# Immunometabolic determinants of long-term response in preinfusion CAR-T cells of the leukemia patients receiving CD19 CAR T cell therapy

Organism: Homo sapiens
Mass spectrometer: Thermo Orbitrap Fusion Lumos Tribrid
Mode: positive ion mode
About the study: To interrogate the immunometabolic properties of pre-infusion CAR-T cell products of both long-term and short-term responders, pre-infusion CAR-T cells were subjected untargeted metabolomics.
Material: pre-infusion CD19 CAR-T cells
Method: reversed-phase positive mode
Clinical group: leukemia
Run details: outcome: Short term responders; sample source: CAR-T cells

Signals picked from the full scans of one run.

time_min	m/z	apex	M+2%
11.69	839.145	1.6e5	-
11.70	486.452	4.8e5	-
11.70	861.158	1.8e5	-
11.71	781.389	2.6e5	-
11.71	1073.308	2.5e5	-
11.71	795.624	2.1e5	-
11.71	818.140	2.0e5	-
11.71	942.207	1.9e5	-
11.71	212.237	1.9e5	-
11.72	840.153	3.7e5	-
11.73	549.416	1.9e5	-
11.74	860.657	1.8e5	-
11.74	781.122	1.7e5	-
11.75	111.092	1.2e6	-
11.75	881.800	5.3e5	-
11.75	950.720	4.9e5	-
11.75	941.705	1.6e5	-
11.76	136.087	1.1e6	-
11.76	512.468	5.7e5	-
11.76	124.052	5.0e5	-
11.76	861.664	4.6e5	-
11.76	928.707	4.5e5	-
11.76	906.694	4.2e5	-
11.76	884.681	3.7e5	-
11.76	972.733	3.4e5	-
11.76	855.407	1.9e5	-
11.76	847.160	1.8e5	-
11.76	1149.073	1.7e5	-
11.77	802.633	2.8e5	-
11.77	147.113	2.4e5	-
11.77	867.789	2.4e5	-
11.77	919.692	2.2e5	-
11.77	1150.075	2.0e5	-
11.77	255.135	1.7e5	-
11.77	139.988	1.6e5	-
11.78	202.089	2.3e5	-
11.79	513.471	2.3e5	-
11.80	113.071	1.3e6	-
11.80	178.284	8.2e5	-
11.80	115.050	3.3e5	-
11.80	158.092	2.2e5	-
11.80	973.234	1.8e5	-
11.81	155.129	1.6e5	-
11.82	140.082	1.4e6	-
11.82	601.520	1.3e6	-
11.82	565.567	1.1e6	-
11.82	880.797	1.0e6	-
11.82	865.785	8.5e5	-
11.82	906.192	6.5e5	-
11.82	883.677	6.1e5	-
11.82	551.504	6.1e5	-
11.82	892.795	6.0e5	-
11.82	593.514	5.4e5	-
11.82	934.806	3.9e5	-
11.82	699.596	3.9e5	-
11.82	620.533	3.7e5	-
11.82	617.514	3.6e5	-
11.82	970.863	3.6e5	-
11.82	852.794	3.2e5	-
11.82	591.499	3.1e5	-
11.82	309.279	2.8e5	-
11.82	1074.304	2.8e5	-
11.82	912.815	2.8e5	-
11.82	1015.894	2.4e5	-
11.82	951.222	2.2e5	-
11.82	904.761	2.2e5	-
11.82	282.279	2.1e5	-
11.82	706.369	2.0e5	-
11.82	1058.916	1.8e5	-
11.82	871.737	1.8e5	-
11.82	1147.326	1.7e5	-
11.82	930.780	1.7e5	-
11.82	964.221	1.7e5	-
11.82	928.833	1.7e5	-
11.82	792.672	1.6e5	-
11.82	823.758	5.0e5	-
11.83	119.081	1.8e5	-
11.84	878.811	1.4e6	-
11.84	903.820	1.2e6	-
11.84	178.286	9.4e5	-
11.84	928.205	9.2e5	-
11.84	866.787	6.9e5	-
11.84	873.772	6.9e5	-
11.84	882.810	5.1e5	-
11.84	906.774	5.1e5	-
11.84	938.802	4.5e5	-
11.84	847.759	3.5e5	-
11.84	1014.890	3.4e5	-
11.84	123.080	3.4e5	-
11.84	926.833	3.1e5	-
11.84	937.825	3.0e5	-
11.84	884.787	2.7e5	-
11.84	933.795	2.6e5	-
11.84	862.667	2.5e5	-
11.84	971.867	2.3e5	-
11.84	904.683	2.1e5	-
11.84	594.518	2.1e5	-
11.84	907.195	2.1e5	-
11.84	794.687	2.0e5	-
11.84	924.790	2.0e5	-
11.84	909.795	2.0e5	-
11.84	1016.759	1.8e5	-
11.84	869.174	1.7e5	-
11.84	920.825	1.7e5	-
11.84	226.012	1.6e5	-
11.85	898.785	3.0e5	-
11.85	868.548	1.7e5	-
11.89	910.807	1.6e6	-
11.89	901.804	1.3e6	-
11.89	872.770	1.1e6	-
11.89	822.755	9.3e5	-
11.89	619.530	7.7e5	-
11.89	217.120	7.3e5	-
11.89	357.147	7.0e5	-
11.89	846.755	7.0e5	-
11.89	932.793	6.0e5	-
11.89	936.822	5.8e5	-
11.89	890.780	5.3e5	-
11.89	908.788	4.8e5	-
11.89	879.817	4.6e5	-
11.89	905.835	4.5e5	-
11.89	939.806	4.1e5	-
11.89	857.759	3.8e5	-
11.89	552.507	3.1e5	-
11.89	632.634	2.9e5	-
11.89	824.767	2.8e5	-
11.89	918.812	2.7e5	-
11.89	905.760	2.6e5	-
11.89	929.740	2.5e5	-
11.89	968.847	2.4e5	-
11.89	660.630	2.2e5	-
11.89	265.253	2.0e5	-
11.89	550.492	1.9e5	-
11.89	493.389	1.9e5	-
11.89	962.802	1.9e5	-
11.89	922.827	1.7e5	-
11.91	124.052	7.0e5	-
11.91	107.967	6.2e5	-
11.91	685.204	1.9e5	-
11.92	537.167	6.1e5	-
11.92	774.543	5.3e5	-
11.92	602.523	4.5e5	-
11.92	756.829	3.6e5	-
11.92	829.613	3.5e5	-
11.92	812.520	3.1e5	-
11.92	923.838	2.9e5	-
11.92	935.810	2.4e5	-
11.92	864.766	2.2e5	-
11.92	885.794	1.7e5	-
11.93	788.520	7.3e5	-
11.93	838.631	4.4e5	-
11.93	867.544	4.3e5	-
11.93	941.777	3.5e5	-
11.93	794.611	3.1e5	-
11.93	522.356	3.1e5	-
11.93	599.504	2.9e5	-
11.93	943.756	2.8e5	-
11.94	790.538	9.1e5	-
11.94	740.523	7.2e5	-
11.94	836.614	7.1e5	-
11.94	764.522	4.2e5	-
11.94	549.488	3.9e5	-
11.94	768.589	3.3e5	-
11.94	907.777	3.2e5	-
11.94	878.694	3.1e5	-
11.94	853.726	2.8e5	-
11.94	830.564	2.8e5	-
11.94	856.751	2.7e5	-
11.94	858.765	2.6e5	-
11.94	778.619	2.6e5	-
11.94	807.636	2.5e5	-
11.94	773.663	2.4e5	-
11.94	744.554	2.0e5	-
11.94	526.293	1.8e5	-
11.94	339.289	1.7e5	-
11.94	718.539	1.6e5	-
11.95	887.563	1.6e6	23
11.95	774.601	1.5e6	31
11.95	748.528	1.4e6	-
11.95	915.762	1.4e6	20
11.95	811.669	1.4e6	-
11.95	746.607	1.3e6	-
11.95	826.595	1.2e6	-
11.95	613.640	1.2e6	-
11.95	178.283	1.1e6	-
11.95	746.570	1.0e6	-
11.95	828.733	1.0e6	-
11.95	830.748	1.0e6	-
11.95	611.625	1.0e6	-
11.95	787.669	9.6e5	-
11.95	785.654	9.5e5	-
11.95	753.589	9.2e5	-
11.95	651.535	8.9e5	-
11.95	724.528	8.5e5	-
11.95	801.685	8.3e5	-
11.95	837.681	8.0e5	-
11.95	770.509	6.9e5	-
11.95	828.610	6.8e5	-
11.95	879.742	6.5e5	-
11.95	653.550	6.4e5	-
